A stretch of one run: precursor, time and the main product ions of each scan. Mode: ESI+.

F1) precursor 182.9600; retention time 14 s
| MZ | intensity |
| :-: | :-: |
| 58.9538 | 6 |
| 99.9797 | 7 |
| 101.9771 | 2 |
| 102.0220 | 2 |
| 117.9905 | 77 |
| 118.9913 | 20 |
| 119.9876 | 21 |
| 130.9974 | 9 |
| 136.0011 | 64 |
| 137.0021 | 15 |
| 137.9982 | 21 |
| 140.0028 | 48 |
| 141.0065 | 8 |
| 142.0077 | 2 |
| 143.0037 | 2 |
| 149.0082 | 100 |
| 158.0136 | 2 |
| 159.0171 | 6 |
| 160.0181 | 2 |
| 161.0148 | 3 |
| 164.9207 | 2 |

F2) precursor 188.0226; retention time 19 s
| MZ | intensity |
| :-: | :-: |
| 80.9480 | 10 |
| 82.9451 | 14 |
| 119.0010 | 3 |
| 137.0118 | 52 |
| 138.0124 | 3 |
| 146.9961 | 7 |
| 154.9781 | 4 |
| 155.0224 | 23 |
| 156.9750 | 2 |
| 165.0068 | 100 |
| 166.0079 | 7 |
| 172.9887 | 6 |
| 174.9857 | 3 |
| 183.0173 | 15 |

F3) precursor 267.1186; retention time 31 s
| MZ | intensity |
| :-: | :-: |
| 158.0663 | 20 |
| 168.0504 | 10 |
| 176.0768 | 8 |
| 186.0612 | 100 |
| 187.0627 | 9 |
| 204.0718 | 11 |
| 267.1187 | 17 |

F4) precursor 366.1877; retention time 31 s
| MZ | intensity |
| :-: | :-: |
| 84.0808 | 3 |
| 129.1022 | 2 |
| 158.0663 | 8 |
| 168.0502 | 9 |
| 176.0768 | 4 |
| 186.0611 | 100 |
| 187.0626 | 7 |
| 204.0717 | 12 |
| 267.1187 | 77 |
| 268.1207 | 9 |

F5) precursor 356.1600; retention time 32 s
| MZ | intensity |
| :-: | :-: |
| 158.0208 | 3 |
| 176.0324 | 44 |
| 177.0338 | 3 |
| 194.0429 | 48 |
| 195.0445 | 3 |
| 257.0900 | 100 |
| 258.0917 | 11 |
| 275.1004 | 58 |
| 276.1022 | 7 |

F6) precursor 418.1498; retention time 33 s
| MZ | intensity |
| :-: | :-: |
| 72.0811 | 4 |
| 84.0810 | 2 |
| 86.0965 | 5 |
| 158.0663 | 18 |
| 176.0325 | 14 |
| 176.0767 | 10 |
| 177.0341 | 4 |
| 178.0294 | 6 |
| 194.0430 | 19 |
| 195.0446 | 6 |
| 196.0403 | 6 |
| 217.1047 | 6 |
| 238.0230 | 44 |
| 239.0248 | 3 |
| 239.1240 | 47 |
| 240.1261 | 5 |
| 256.0335 | 25 |
| 257.1345 | 10 |
| 318.0588 | 10 |
| 319.0813 | 100 |
| 320.0857 | 9 |
| 337.0935 | 3 |

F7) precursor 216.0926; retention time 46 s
| MZ | intensity |
| :-: | :-: |
| 110.0600 | 2 |
| 113.0962 | 3 |
| 198.9753 | 3 |
| 216.0925 | 100 |

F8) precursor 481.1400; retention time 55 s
| MZ | intensity |
| :-: | :-: |
| 70.0654 | 2 |
| 72.0812 | 2 |
| 86.0964 | 2 |
| 102.0550 | 2 |
| 104.1070 | 2 |
| 115.0365 | 6 |
| 129.1022 | 6 |
| 149.0210 | 6 |
| 164.9209 | 6 |
| 199.0816 | 10 |
| 230.9948 | 4 |
| 237.1100 | 61 |
| 249.0043 | 2 |
| 255.1208 | 100 |
| 256.1239 | 6 |
| 341.0515 | 9 |
| 463.1226 | 10 |

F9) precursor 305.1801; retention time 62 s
| MZ | intensity |
| :-: | :-: |
| 83.0856 | 3 |
| 86.9927 | 5 |
| 105.0033 | 12 |
| 113.0083 | 10 |
| 131.0189 | 42 |
| 149.0295 | 6 |
| 169.0710 | 8 |
| 177.0973 | 3 |
| 187.0815 | 100 |
| 188.0832 | 7 |
| 205.0921 | 96 |
| 206.0940 | 7 |
| 259.1754 | 2 |
| 305.1808 | 3 |

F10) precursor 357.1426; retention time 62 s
| MZ | intensity |
| :-: | :-: |
| 83.0856 | 3 |
| 103.0239 | 3 |
| 141.0885 | 2 |
| 156.9652 | 5 |
| 174.9757 | 8 |
| 177.0972 | 3 |
| 182.9808 | 20 |
| 200.9913 | 23 |
| 221.0328 | 2 |
| 239.0433 | 35 |
| 240.0447 | 3 |
| 257.0539 | 100 |
| 258.0553 | 9 |
| 357.1442 | 9 |

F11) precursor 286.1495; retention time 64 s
| MZ | intensity |
| :-: | :-: |
| 57.0704 | 2 |
| 83.0856 | 4 |
| 86.0965 | 11 |
| 86.9927 | 4 |
| 87.0440 | 4 |
| 105.0033 | 17 |
| 113.0083 | 8 |
| 123.0140 | 3 |
| 123.1169 | 2 |
| 129.1021 | 2 |
| 131.0190 | 68 |
| 132.0200 | 4 |
| 141.0889 | 2 |
| 149.0296 | 13 |
| 159.9823 | 3 |
| 169.0708 | 9 |
| 186.0210 | 3 |
| 187.0816 | 100 |
| 188.0831 | 8 |
| 205.0922 | 92 |
| 206.0941 | 7 |
| 286.1507 | 5 |

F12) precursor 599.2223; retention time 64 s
| MZ | intensity |
| :-: | :-: |
| 167.0197 | 2 |
| 199.0820 | 4 |
| 230.9813 | 4 |
| 237.0980 | 7 |
| 248.9917 | 6 |
| 255.1076 | 39 |
| 256.1103 | 6 |
| 267.0012 | 6 |
| 273.1182 | 9 |
| 281.0185 | 4 |
| 305.0175 | 2 |
| 341.0380 | 9 |
| 421.0991 | 2 |
| 463.1129 | 9 |
| 481.1227 | 100 |
| 482.1257 | 14 |

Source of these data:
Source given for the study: environmental samples
MS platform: Q Exactive
Preparation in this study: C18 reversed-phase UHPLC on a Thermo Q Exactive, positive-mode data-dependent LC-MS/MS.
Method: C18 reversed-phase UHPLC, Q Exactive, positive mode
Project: EMP 500 Metabolomics
